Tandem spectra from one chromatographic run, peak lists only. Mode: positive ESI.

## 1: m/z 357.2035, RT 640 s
* 72.9711 : 975
* 80.9940 : 228
* 85.0820 : 175
* 91.0530 : 666
* 99.1340 : 235
* 123.0291 : 414
* 133.0881 : 172
* 143.0841 : 428
* 144.9341 : 199
* 156.1021 : 175
* 165.1190 : 183
* 202.0460 : 406
* 216.1930 : 566
* 245.0721 : 169
* 283.2001 : 189
* 285.0140 : 257
* 286.8680 : 999
* 339.1310 : 406

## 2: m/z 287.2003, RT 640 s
* 62.9750 : 90
* 69.0360 : 172
* 81.0500 : 99
* 82.9740 : 80
* 85.0640 : 138
* 97.0701 : 104
* 99.0230 : 407
* 109.0370 : 87
* 111.1040 : 228
* 112.1130 : 85
* 134.9810 : 160
* 143.0860 : 137
* 160.9611 : 97
* 201.0640 : 535
* 202.1250 : 999
* 227.1130 : 107
* 241.0850 : 137
* 269.0460 : 130

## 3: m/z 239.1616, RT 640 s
* 57.0020 : 273
* 58.9910 : 87
* 73.0551 : 336
* 83.0490 : 85
* 91.0670 : 501
* 95.0430 : 131
* 105.0571 : 236
* 119.1520 : 124
* 123.0410 : 253
* 133.0880 : 166
* 137.0590 : 111
* 160.9420 : 82
* 163.0900 : 142
* 179.0870 : 266
* 183.0321 : 83
* 193.0940 : 121
* 197.0591 : 111
* 221.0990 : 999

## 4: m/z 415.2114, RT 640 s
* 58.0200 : 57
* 71.0740 : 57
* 72.9521 : 95
* 84.9630 : 77
* 90.9490 : 106
* 111.1091 : 79
* 119.0670 : 999
* 120.0350 : 739
* 123.1450 : 337
* 128.9491 : 83
* 145.1230 : 57
* 159.0000 : 64
* 202.0511 : 524
* 216.1781 : 518
* 284.0420 : 81
* 345.0191 : 69
* 345.9131 : 154
* 398.1570 : 129

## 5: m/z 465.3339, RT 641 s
* 72.9870 : 245
* 110.9010 : 205
* 119.1000 : 999
* 120.1261 : 447
* 123.0620 : 459
* 133.0650 : 873
* 149.0340 : 501
* 151.0111 : 277
* 152.1111 : 273
* 167.1301 : 210
* 226.9930 : 213
* 360.8840 : 630
* 361.8470 : 781
* 362.2940 : 222
* 405.1110 : 322
* 430.1211 : 252
* 432.0771 : 622
* 448.0970 : 215

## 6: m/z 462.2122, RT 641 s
* 72.9810 : 112
* 91.0660 : 124
* 119.0850 : 52
* 133.0990 : 59
* 146.9590 : 30
* 149.0110 : 116
* 166.9660 : 105
* 222.9120 : 21
* 225.0780 : 62
* 227.0980 : 20
* 340.9961 : 182
* 343.0790 : 33
* 358.9520 : 999
* 429.1530 : 316
* 445.1480 : 34

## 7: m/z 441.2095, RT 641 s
* 99.0461 : 999
* 102.0610 : 66
* 121.1070 : 50
* 123.0161 : 184
* 137.0610 : 35
* 140.0880 : 60
* 176.9410 : 40
* 184.1260 : 46
* 202.0880 : 91
* 216.0811 : 39
* 311.0981 : 82
* 314.9971 : 43
* 315.3090 : 37
* 315.9630 : 44
* 326.8620 : 32
* 352.1650 : 385
* 387.4761 : 39
* 423.2510 : 75

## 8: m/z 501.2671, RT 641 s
* 58.9720 : 248
* 123.0570 : 999
* 136.9461 : 588
* 141.9951 : 276
* 195.0860 : 409
* 197.1320 : 343
* 201.9450 : 306
* 203.2370 : 271
* 239.1310 : 264
* 255.0571 : 498
* 257.2661 : 372
* 258.0590 : 298
* 318.2460 : 231
* 371.3541 : 233
* 401.2450 : 235
* 427.0920 : 342
* 442.9581 : 279
* 483.2851 : 324

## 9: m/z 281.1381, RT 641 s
* 57.0020 : 211
* 72.9531 : 513
* 83.0571 : 191
* 84.9631 : 220
* 91.0920 : 408
* 95.0190 : 230
* 97.0381 : 180
* 109.0340 : 259
* 111.0440 : 266
* 117.0360 : 652
* 133.0670 : 263
* 149.0500 : 213
* 150.9960 : 276
* 162.9640 : 366
* 164.0600 : 476
* 165.0620 : 510
* 265.1480 : 261
* 266.9650 : 999

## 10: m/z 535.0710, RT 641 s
* 72.9830 : 39
* 91.0360 : 32
* 149.0070 : 145
* 166.9970 : 160
* 202.0920 : 39
* 216.0790 : 37
* 221.0310 : 61
* 223.0200 : 66
* 239.0121 : 60
* 281.0580 : 161
* 284.7800 : 48
* 298.3151 : 48
* 298.9991 : 999
* 344.9450 : 83
* 359.0100 : 116
* 415.0561 : 336
* 464.9751 : 32
* 503.0880 : 110

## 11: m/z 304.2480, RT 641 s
* 54.9920 : 55
* 57.0090 : 67
* 58.0250 : 49
* 68.9761 : 380
* 72.9690 : 40
* 83.0830 : 64
* 91.0390 : 39
* 98.9830 : 95
* 101.0401 : 66
* 111.1070 : 999
* 113.0301 : 587
* 123.0741 : 61
* 143.1291 : 75
* 149.1151 : 41
* 182.1371 : 72
* 202.0060 : 45
* 215.1821 : 54
* 286.1351 : 48

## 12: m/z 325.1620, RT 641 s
* 56.9250 : 853
* 58.9560 : 351
* 68.9950 : 480
* 71.0230 : 387
* 81.0421 : 568
* 85.0371 : 499
* 98.9690 : 792
* 121.0891 : 371
* 123.0890 : 999
* 137.0311 : 338
* 144.9560 : 446
* 161.0340 : 490
* 169.0170 : 435
* 202.0961 : 468
* 219.1030 : 475
* 237.1440 : 474
* 250.8860 : 376
* 307.0461 : 959

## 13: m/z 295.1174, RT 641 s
* 56.9831 : 99
* 72.9660 : 228
* 91.0910 : 212
* 123.0511 : 20
* 137.1050 : 27
* 221.0970 : 34
* 225.0231 : 999
* 227.0081 : 176
* 228.9310 : 25
* 277.1910 : 38

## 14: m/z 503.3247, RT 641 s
* 73.0750 : 251
* 121.0950 : 419
* 123.1400 : 855
* 148.9940 : 465
* 167.0091 : 430
* 184.0730 : 499
* 202.2041 : 477
* 216.0580 : 320
* 255.1221 : 239
* 298.9920 : 999
* 345.0161 : 288
* 359.0431 : 292
* 414.9580 : 491
* 437.2560 : 310
* 443.2600 : 242
* 467.2470 : 801
* 475.0750 : 273
* 485.3340 : 511

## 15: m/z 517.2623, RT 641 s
* 102.0260 : 198
* 123.1581 : 542
* 184.1930 : 113
* 202.0910 : 999
* 216.1430 : 455
* 221.1001 : 293
* 224.9610 : 275
* 226.9770 : 124
* 239.0040 : 324
* 284.7150 : 592
* 285.2990 : 149
* 355.3360 : 122
* 384.6920 : 182
* 385.2501 : 126
* 391.8250 : 340
* 392.4661 : 146
* 425.7110 : 196
* 485.2210 : 293

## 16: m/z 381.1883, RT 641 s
* 71.0510 : 101
* 81.0660 : 98
* 97.0861 : 87
* 123.0940 : 251
* 164.9750 : 728
* 177.0801 : 93
* 183.1780 : 84
* 184.1230 : 116
* 189.0301 : 143
* 193.0730 : 121
* 202.1361 : 150
* 209.1210 : 96
* 217.0930 : 999
* 233.1801 : 140
* 321.0210 : 188
* 335.1581 : 106
* 345.2321 : 89
* 362.9490 : 473

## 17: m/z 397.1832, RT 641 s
* 81.0031 : 415
* 97.0510 : 403
* 99.0650 : 299
* 120.9620 : 389
* 122.9480 : 999
* 149.0531 : 475
* 165.1320 : 330
* 193.0490 : 485
* 195.0850 : 254
* 201.1900 : 394
* 208.9180 : 441
* 223.0140 : 277
* 281.1790 : 241
* 309.3140 : 243
* 323.1150 : 332
* 337.2010 : 430
* 339.0561 : 277
* 379.1861 : 931

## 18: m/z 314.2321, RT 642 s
* 54.9501 : 822
* 56.9551 : 77
* 60.0011 : 45
* 79.0400 : 41
* 81.0930 : 420
* 84.9461 : 382
* 91.0321 : 999
* 92.0661 : 618
* 99.0870 : 127
* 100.0950 : 57
* 123.0580 : 91
* 149.0190 : 460
* 149.9530 : 327
* 153.0110 : 53
* 202.1150 : 39
* 225.1600 : 976
* 226.1470 : 56
* 255.0621 : 47

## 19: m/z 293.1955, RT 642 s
* 57.0001 : 379
* 81.0130 : 655
* 94.9681 : 270
* 99.0471 : 352
* 102.0721 : 498
* 121.0240 : 999
* 122.0470 : 254
* 123.0580 : 980
* 143.0980 : 642
* 148.9640 : 271
* 197.9530 : 236
* 202.1440 : 439
* 218.1311 : 257
* 227.1971 : 246
* 232.1751 : 249
* 245.8461 : 217
* 250.2160 : 355
* 274.2530 : 265

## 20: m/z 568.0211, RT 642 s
* 80.9690 : 267
* 123.0780 : 745
* 184.1370 : 270
* 202.0520 : 739
* 250.1731 : 212
* 285.2141 : 999
* 326.3200 : 635
* 385.1880 : 470
* 406.8520 : 189
* 425.6980 : 208
* 426.0990 : 362
* 426.7101 : 855
* 485.2560 : 281
* 487.2101 : 198
* 526.8560 : 585
* 527.3441 : 256
* 540.1071 : 189
* 550.2110 : 188

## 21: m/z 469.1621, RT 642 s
* 102.0181 : 95
* 123.0490 : 144
* 132.9870 : 106
* 142.9671 : 52
* 202.0860 : 146
* 303.1680 : 41
* 312.6970 : 59
* 313.1040 : 41
* 319.0720 : 133
* 347.0510 : 78
* 397.4901 : 45
* 397.8420 : 71
* 422.1480 : 144
* 423.2350 : 450
* 439.3370 : 102
* 451.0150 : 290
* 451.3430 : 331
* 452.1860 : 999

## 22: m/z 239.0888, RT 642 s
* 56.9701 : 151
* 72.9880 : 195
* 80.9990 : 48
* 89.0140 : 110
* 91.0730 : 249
* 95.0741 : 92
* 105.0411 : 165
* 109.1171 : 68
* 119.0790 : 59
* 121.0480 : 61
* 123.0881 : 104
* 133.1620 : 59
* 137.1680 : 48
* 165.0520 : 73
* 179.0850 : 101
* 197.0410 : 47
* 221.0500 : 507
* 239.0891 : 999

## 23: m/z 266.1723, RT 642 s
* 55.0361 : 300
* 56.9350 : 999
* 69.0100 : 444
* 81.0190 : 508
* 84.9871 : 553
* 95.0820 : 392
* 97.1341 : 378
* 98.9771 : 568
* 108.9600 : 532
* 132.9960 : 424
* 135.0291 : 340
* 148.9900 : 350
* 151.1090 : 309
* 161.0160 : 340
* 179.0551 : 387
* 207.0890 : 315
* 225.1850 : 452
* 249.1550 : 595

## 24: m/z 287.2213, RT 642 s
* 54.9560 : 100
* 68.9650 : 265
* 83.0101 : 87
* 85.0230 : 112
* 99.0620 : 447
* 111.1190 : 191
* 112.9970 : 135
* 124.9740 : 101
* 135.0560 : 164
* 135.9320 : 108
* 160.9441 : 84
* 161.9890 : 161
* 162.8720 : 89
* 201.0380 : 562
* 201.9931 : 999
* 213.0140 : 132
* 241.1131 : 92
* 269.1230 : 243

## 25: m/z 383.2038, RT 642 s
* 66.9750 : 479
* 109.0180 : 692
* 121.1061 : 778
* 135.1200 : 421
* 150.9671 : 403
* 164.9511 : 465
* 197.0751 : 400
* 202.1601 : 551
* 202.9561 : 999
* 216.1760 : 380
* 218.9700 : 746
* 223.0300 : 465
* 267.3160 : 369
* 293.1040 : 424
* 309.1801 : 671
* 323.0680 : 944
* 327.2641 : 451
* 365.3040 : 633

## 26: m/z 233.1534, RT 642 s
* 56.9750 : 809
* 58.9970 : 385
* 81.0871 : 366
* 83.0790 : 501
* 95.1291 : 375
* 105.0100 : 497
* 107.0271 : 429
* 121.0961 : 489
* 133.1550 : 357
* 135.0020 : 729
* 145.0630 : 344
* 158.9731 : 546
* 163.1420 : 402
* 177.0270 : 684
* 187.1550 : 558
* 190.9790 : 413
* 205.0170 : 999
* 215.0910 : 735

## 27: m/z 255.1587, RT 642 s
* 44.9050 : 273
* 56.8920 : 414
* 70.9300 : 135
* 89.0460 : 247
* 91.0500 : 134
* 109.0620 : 196
* 110.0431 : 200
* 114.1470 : 142
* 123.1340 : 135
* 132.9071 : 164
* 138.0030 : 183
* 151.1090 : 163
* 152.0910 : 213
* 192.1600 : 217
* 196.1760 : 999
* 200.0060 : 181
* 214.1240 : 160
* 238.0381 : 355

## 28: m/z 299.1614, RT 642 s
* 57.0450 : 41
* 68.9941 : 21
* 80.9901 : 22
* 83.0160 : 28
* 85.0980 : 35
* 117.0090 : 87
* 135.1600 : 56
* 162.9561 : 67
* 164.0101 : 59
* 165.0370 : 154
* 166.9780 : 21
* 195.0450 : 28
* 281.1671 : 999
* 283.0590 : 71

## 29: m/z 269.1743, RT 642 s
* 54.9030 : 303
* 57.0141 : 80
* 68.9771 : 49
* 70.9780 : 40
* 81.0980 : 59
* 83.0900 : 52
* 85.0410 : 21
* 97.0800 : 28
* 99.0770 : 999
* 107.0310 : 23
* 109.1330 : 23
* 111.1250 : 35
* 121.0780 : 22
* 123.0780 : 23
* 165.0000 : 44
* 213.0270 : 32
* 241.1140 : 25
* 251.0220 : 38

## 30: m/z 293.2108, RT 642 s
* 56.9050 : 152
* 58.9620 : 96
* 81.0990 : 165
* 84.0720 : 102
* 95.0420 : 86
* 101.0311 : 999
* 102.0920 : 213
* 123.1380 : 423
* 143.1511 : 68
* 144.9601 : 110
* 147.0371 : 68
* 148.9960 : 119
* 192.9650 : 80
* 202.1390 : 229
* 219.1370 : 79
* 233.0211 : 108
* 247.2041 : 71
* 275.1620 : 113

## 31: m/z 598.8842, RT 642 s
* 102.0130 : 999
* 123.0830 : 747
* 202.0780 : 316
* 215.9231 : 228
* 245.9010 : 486
* 270.8931 : 256
* 285.1110 : 490
* 326.1320 : 414
* 353.3090 : 256
* 406.9900 : 257
* 417.7551 : 470
* 425.4150 : 237
* 456.7220 : 288
* 479.8040 : 352
* 509.0180 : 270
* 539.1561 : 274
* 553.5140 : 230
* 567.2430 : 254

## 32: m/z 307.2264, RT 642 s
* 56.9891 : 427
* 68.9050 : 485
* 98.9670 : 999
* 109.1111 : 475
* 121.0200 : 762
* 123.1360 : 607
* 135.1081 : 534
* 162.9420 : 563
* 165.0310 : 460
* 177.1151 : 581
* 213.0511 : 460
* 229.1170 : 483
* 231.0881 : 552
* 233.0940 : 573
* 247.1021 : 854
* 249.0101 : 480
* 261.0821 : 608
* 289.1060 : 750

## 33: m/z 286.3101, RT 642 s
* 56.9481 : 21
* 68.9980 : 27
* 84.0691 : 30
* 86.0770 : 33
* 112.0561 : 53
* 115.0590 : 23
* 135.0101 : 152
* 143.0390 : 33
* 171.0930 : 26
* 173.0030 : 51
* 201.0710 : 999

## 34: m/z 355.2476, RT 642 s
* 56.9270 : 35
* 71.0491 : 37
* 73.0010 : 722
* 74.9720 : 39
* 85.1100 : 28
* 91.0350 : 549
* 121.0490 : 31
* 122.9950 : 48
* 164.9880 : 25
* 190.9630 : 61
* 202.2461 : 33
* 212.0571 : 39
* 267.1220 : 40
* 268.9360 : 147
* 284.9840 : 999
* 295.0340 : 28
* 297.0180 : 32
* 337.2021 : 44

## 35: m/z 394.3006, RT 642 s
* 82.9890 : 485
* 83.9820 : 484
* 96.9110 : 188
* 99.0910 : 152
* 123.1641 : 648
* 133.0881 : 246
* 143.0501 : 203
* 145.0651 : 215
* 151.1050 : 307
* 202.1000 : 252
* 244.1001 : 183
* 285.1770 : 237
* 298.0490 : 158
* 312.9830 : 172
* 336.8220 : 383
* 337.2180 : 157
* 338.0600 : 999
* 376.1190 : 263

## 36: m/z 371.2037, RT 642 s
* 56.9761 : 158
* 71.0340 : 221
* 73.0001 : 420
* 91.0290 : 418
* 101.0731 : 500
* 111.0871 : 821
* 129.0201 : 999
* 147.0361 : 445
* 149.0160 : 247
* 151.0000 : 123
* 167.0010 : 234
* 168.0771 : 70
* 168.9841 : 117
* 268.9651 : 108
* 285.0001 : 725
* 299.0210 : 141
* 301.0530 : 314
* 355.0680 : 216

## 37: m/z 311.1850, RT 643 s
* 56.9460 : 86
* 68.9850 : 46
* 73.0280 : 175
* 81.0300 : 45
* 91.1050 : 167
* 97.0920 : 31
* 123.1070 : 59
* 135.0610 : 32
* 146.9760 : 88
* 207.1160 : 36
* 209.0560 : 51
* 221.0930 : 781
* 225.0450 : 391
* 227.0511 : 91
* 237.0411 : 77
* 238.9921 : 999
* 251.2870 : 62
* 293.3120 : 47

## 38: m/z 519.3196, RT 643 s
* 100.0270 : 149
* 102.1001 : 999
* 123.1330 : 247
* 136.0520 : 119
* 148.8920 : 213
* 184.0700 : 140
* 221.0571 : 151
* 223.1650 : 104
* 239.1400 : 143
* 299.0421 : 529
* 344.8810 : 162
* 371.1301 : 105
* 376.1420 : 124
* 419.3440 : 213
* 459.2460 : 102
* 483.1610 : 285
* 483.4780 : 152
* 501.2030 : 112

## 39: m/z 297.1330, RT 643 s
* 57.0040 : 432
* 72.9680 : 242
* 81.0780 : 286
* 83.9860 : 171
* 98.9761 : 240
* 109.0560 : 289
* 123.1270 : 214
* 133.0620 : 665
* 133.9800 : 999
* 164.9400 : 244
* 166.0460 : 339
* 167.1080 : 411
* 225.0550 : 221
* 225.9420 : 513
* 227.0311 : 553
* 227.9981 : 947
* 280.0891 : 178
* 284.0681 : 162

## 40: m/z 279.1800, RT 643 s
* 57.0251 : 134
* 58.9591 : 23
* 87.0691 : 22
* 95.0540 : 23
* 133.0540 : 23
* 148.9700 : 999
* 219.0341 : 40

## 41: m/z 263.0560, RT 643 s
* 57.0370 : 59
* 70.9420 : 47
* 81.0931 : 58
* 95.0340 : 65
* 99.0830 : 42
* 119.1470 : 49
* 121.1081 : 48
* 145.0450 : 49
* 147.0760 : 46
* 161.1700 : 63
* 163.0491 : 247
* 163.9230 : 290
* 164.9940 : 191
* 203.1020 : 91
* 204.8950 : 44
* 217.1360 : 62
* 221.0070 : 999
* 245.0590 : 136

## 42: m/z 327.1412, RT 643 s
* 56.9510 : 73
* 85.0581 : 39
* 95.0850 : 85
* 98.9681 : 999
* 121.1330 : 47
* 123.0810 : 73
* 136.9731 : 42
* 152.0371 : 50
* 152.9620 : 144
* 174.9690 : 154
* 197.1200 : 39
* 215.1201 : 71
* 228.0081 : 55
* 229.1460 : 47
* 233.0600 : 231
* 250.9281 : 73
* 251.2420 : 60
* 309.0870 : 61

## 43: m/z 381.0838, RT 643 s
* 57.0230 : 73
* 81.0120 : 127
* 83.0270 : 73
* 85.1021 : 105
* 123.0820 : 176
* 133.0971 : 110
* 142.9760 : 78
* 145.0271 : 94
* 165.0500 : 483
* 184.0150 : 91
* 202.1990 : 200
* 215.1711 : 79
* 217.0470 : 999
* 233.1351 : 200
* 284.7110 : 74
* 307.2291 : 86
* 321.2130 : 97
* 362.9731 : 398

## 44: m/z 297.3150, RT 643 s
* 54.9841 : 87
* 56.9691 : 91
* 69.0250 : 59
* 71.1001 : 47
* 72.9980 : 90
* 80.9511 : 75
* 83.0800 : 59
* 91.1030 : 87
* 93.0291 : 43
* 133.1131 : 999
* 165.0020 : 237
* 224.9980 : 125
* 226.0930 : 69
* 227.0101 : 356
* 229.0311 : 59
* 279.1720 : 40
* 281.0340 : 43
* 282.9750 : 47

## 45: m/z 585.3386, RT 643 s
* 123.1521 : 542
* 133.0281 : 99
* 136.1540 : 144
* 184.1470 : 570
* 202.0770 : 382
* 216.0680 : 999
* 251.0880 : 135
* 284.0900 : 706
* 295.1090 : 103
* 302.1741 : 105
* 371.2310 : 708
* 385.3170 : 590
* 402.4761 : 113
* 433.1930 : 150
* 476.0030 : 105
* 485.3121 : 319
* 499.1240 : 139
* 507.2200 : 113

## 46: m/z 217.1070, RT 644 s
* 55.0500 : 28
* 56.9431 : 23
* 77.0940 : 192
* 91.1250 : 34
* 94.9921 : 999
* 105.0800 : 151
* 119.1110 : 30
* 135.1370 : 27
* 140.9630 : 317
* 145.1111 : 27
* 149.1441 : 27
* 159.0730 : 36
* 161.0011 : 38
* 163.1020 : 46
* 164.9630 : 37
* 177.1380 : 67
* 201.0880 : 36
* 203.0611 : 45

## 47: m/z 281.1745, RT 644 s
* 56.9630 : 417
* 69.0321 : 306
* 73.0110 : 738
* 81.0671 : 228
* 91.0331 : 370
* 95.0860 : 308
* 107.0030 : 255
* 109.0701 : 270
* 117.0660 : 676
* 133.1361 : 353
* 149.0401 : 205
* 162.9121 : 601
* 163.9251 : 460
* 165.0740 : 631
* 207.1051 : 204
* 263.0640 : 225
* 265.0390 : 561
* 267.0100 : 999

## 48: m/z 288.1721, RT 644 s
* 56.9961 : 357
* 73.9900 : 527
* 84.8641 : 170
* 85.9980 : 222
* 113.1090 : 139
* 123.1070 : 213
* 134.9990 : 182
* 137.1190 : 154
* 153.0731 : 147
* 159.0060 : 999
* 164.0900 : 132
* 197.0571 : 254
* 201.9471 : 237
* 202.9670 : 182
* 215.0950 : 873
* 229.1401 : 153
* 270.2310 : 228
* 271.1601 : 202

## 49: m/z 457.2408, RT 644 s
* 81.0240 : 249
* 102.1380 : 447
* 122.9850 : 999
* 123.9920 : 215
* 133.1331 : 234
* 137.0201 : 622
* 138.9031 : 253
* 143.1400 : 242
* 193.1121 : 366
* 200.2021 : 323
* 202.0480 : 528
* 211.0241 : 231
* 257.0571 : 286
* 267.0080 : 207
* 284.7750 : 247
* 299.1241 : 211
* 335.1600 : 603
* 407.2710 : 205

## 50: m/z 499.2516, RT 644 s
* 80.9320 : 202
* 95.0861 : 184
* 123.1400 : 999
* 177.2261 : 232
* 180.9841 : 209
* 184.0851 : 268
* 193.1020 : 352
* 196.9891 : 188
* 202.0950 : 579
* 216.0341 : 534
* 245.1360 : 186
* 260.0220 : 238
* 285.2561 : 362
* 311.7801 : 261
* 364.9220 : 181
* 369.2010 : 205
* 392.0861 : 287
* 411.3040 : 200

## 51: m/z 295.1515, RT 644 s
* 56.9571 : 71
* 72.9871 : 213
* 91.0340 : 210
* 123.1340 : 22
* 221.0940 : 38
* 225.0730 : 999
* 227.0181 : 148
* 277.2331 : 28

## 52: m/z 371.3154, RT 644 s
* 72.9990 : 655
* 74.0310 : 185
* 75.0520 : 149
* 91.1171 : 749
* 111.0130 : 315
* 112.1270 : 151
* 123.1380 : 210
* 128.9881 : 153
* 130.0100 : 184
* 148.1000 : 153
* 149.0151 : 190
* 150.9980 : 158
* 166.9370 : 145
* 176.0881 : 208
* 284.9640 : 323
* 286.9880 : 999
* 355.3120 : 177
* 357.0190 : 307

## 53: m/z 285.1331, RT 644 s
* 54.9921 : 333
* 56.9350 : 388
* 63.0331 : 241
* 81.0370 : 420
* 84.0290 : 999
* 85.1070 : 388
* 88.0840 : 287
* 88.9621 : 254
* 98.9861 : 661
* 109.0760 : 289
* 142.1450 : 332
* 143.0820 : 401
* 144.0890 : 555
* 202.1160 : 255
* 203.0810 : 238
* 267.0620 : 465
* 268.8750 : 590
* 269.2211 : 253

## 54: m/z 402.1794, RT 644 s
* 73.0410 : 181
* 98.9741 : 556
* 100.0491 : 167
* 149.0470 : 247
* 166.9910 : 278
* 168.0340 : 166
* 171.1410 : 167
* 221.0090 : 428
* 222.1390 : 550
* 225.0681 : 847
* 226.0830 : 999
* 227.0220 : 175
* 239.1120 : 519
* 240.0470 : 700
* 295.1770 : 281
* 296.1350 : 991
* 300.0430 : 419
* 314.1750 : 169

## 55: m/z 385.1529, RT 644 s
* 73.0640 : 218
* 90.9830 : 172
* 149.0291 : 246
* 151.0090 : 127
* 166.9540 : 276
* 169.0151 : 93
* 221.0260 : 266
* 223.0700 : 457
* 225.0120 : 670
* 226.1000 : 257
* 227.0100 : 999
* 228.9540 : 230
* 239.0771 : 298
* 240.1740 : 175
* 241.0260 : 427
* 297.1200 : 175
* 298.9431 : 117
* 301.0140 : 188

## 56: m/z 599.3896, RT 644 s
* 81.0871 : 149
* 84.0501 : 143
* 102.0630 : 327
* 123.0960 : 503
* 184.0880 : 999
* 202.0410 : 154
* 216.0470 : 802
* 298.0290 : 469
* 298.3450 : 697
* 312.3221 : 150
* 324.1071 : 136
* 337.1100 : 128
* 385.1700 : 299
* 416.4290 : 136
* 419.1880 : 126
* 464.0640 : 140
* 499.3260 : 310
* 539.1451 : 133

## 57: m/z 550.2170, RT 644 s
* 166.9771 : 269
* 169.0530 : 299
* 220.9910 : 251
* 221.9910 : 734
* 223.0670 : 484
* 224.9970 : 567
* 226.0090 : 253
* 227.0870 : 386
* 238.9550 : 972
* 240.0190 : 999
* 241.2370 : 645
* 242.0621 : 284
* 297.0870 : 329
* 299.9651 : 289
* 300.9870 : 348
* 302.0470 : 295
* 371.1540 : 351
* 372.2040 : 300

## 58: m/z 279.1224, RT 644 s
* 56.9940 : 109
* 58.9871 : 25
* 86.9560 : 27
* 133.0240 : 28
* 148.9760 : 999
* 219.0531 : 34

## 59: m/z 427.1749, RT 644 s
* 56.9921 : 108
* 71.0250 : 138
* 81.0270 : 37
* 97.0711 : 30
* 121.1141 : 121
* 123.1390 : 21
* 133.0510 : 29
* 139.1201 : 304
* 149.1091 : 33
* 157.0960 : 31
* 167.0860 : 23
* 185.0791 : 283
* 202.1310 : 35
* 203.0710 : 999

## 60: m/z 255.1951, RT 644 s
* 57.0160 : 440
* 68.9710 : 144
* 83.0730 : 159
* 85.0141 : 137
* 91.1100 : 177
* 95.0191 : 186
* 109.0530 : 516
* 111.0080 : 139
* 123.0530 : 136
* 125.1530 : 162
* 135.0820 : 193
* 139.0090 : 291
* 149.1900 : 224
* 151.0771 : 334
* 167.1060 : 164
* 191.1320 : 165
* 195.1140 : 999
* 237.0750 : 126

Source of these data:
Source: Homo sapiens
MS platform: Orbitrap Eclipse
Study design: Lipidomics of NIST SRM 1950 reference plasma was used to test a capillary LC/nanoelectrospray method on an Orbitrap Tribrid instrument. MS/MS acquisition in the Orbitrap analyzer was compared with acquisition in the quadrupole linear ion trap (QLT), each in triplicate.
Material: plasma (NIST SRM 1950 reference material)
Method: MS/MS in quadrupole linear ion trap
Data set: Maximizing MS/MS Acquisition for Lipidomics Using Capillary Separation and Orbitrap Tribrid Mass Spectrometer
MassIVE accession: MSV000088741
